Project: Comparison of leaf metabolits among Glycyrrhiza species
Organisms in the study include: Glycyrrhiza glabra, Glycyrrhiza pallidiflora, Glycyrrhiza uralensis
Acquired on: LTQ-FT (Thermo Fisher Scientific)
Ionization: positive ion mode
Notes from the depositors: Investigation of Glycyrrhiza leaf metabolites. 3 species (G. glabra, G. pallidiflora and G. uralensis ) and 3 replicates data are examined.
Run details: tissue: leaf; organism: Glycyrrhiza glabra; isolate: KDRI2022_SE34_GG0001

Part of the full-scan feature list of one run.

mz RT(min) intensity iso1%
527.116 37.92 2.9e5 22
522.161 37.92 2.6e5 24
252.567 37.92 1.4e5 -
589.192 37.94 1.7e5 21
678.313 37.94 1.4e5 33
821.251 38.05 7.8e5 47
843.234 38.05 2.0e5 40
821.206 38.05 1.8e5 46
821.234 38.05 1.5e5 43
376.038 38.09 2.1e5 -
987.482 38.13 2.2e5 51
609.281 38.15 3.3e5 40
351.144 38.15 2.9e5 23
702.307 38.17 4.3e6 35
702.274 38.17 1.0e6 29
702.293 38.17 7.2e5 30
351.153 38.17 2.0e5 -
982.402 38.17 1.6e5 55
303.084 38.17 1.5e5 20
583.179 38.22 6.4e5 23
879.240 38.22 2.7e5 38
578.224 38.22 1.8e5 31
303.085 38.22 1.6e5 19
735.251 38.25 5.5e5 38
735.214 38.25 1.6e5 32
735.237 38.25 1.4e5 35
708.381 38.27 2.4e5 38
713.336 38.27 2.3e5 29
821.251 38.30 1.5e5 40
700.291 38.35 2.9e5 46
715.352 38.39 3.1e5 29
710.397 38.39 2.4e5 27
675.359 38.39 2.4e5 29
973.502 38.43 1.0e6 55
973.440 38.43 2.2e5 58
973.478 38.43 1.5e5 66
371.113 38.48 4.5e5 15
569.294 38.48 3.3e5 26
564.338 38.48 2.7e5 24
702.306 38.51 4.5e5 36
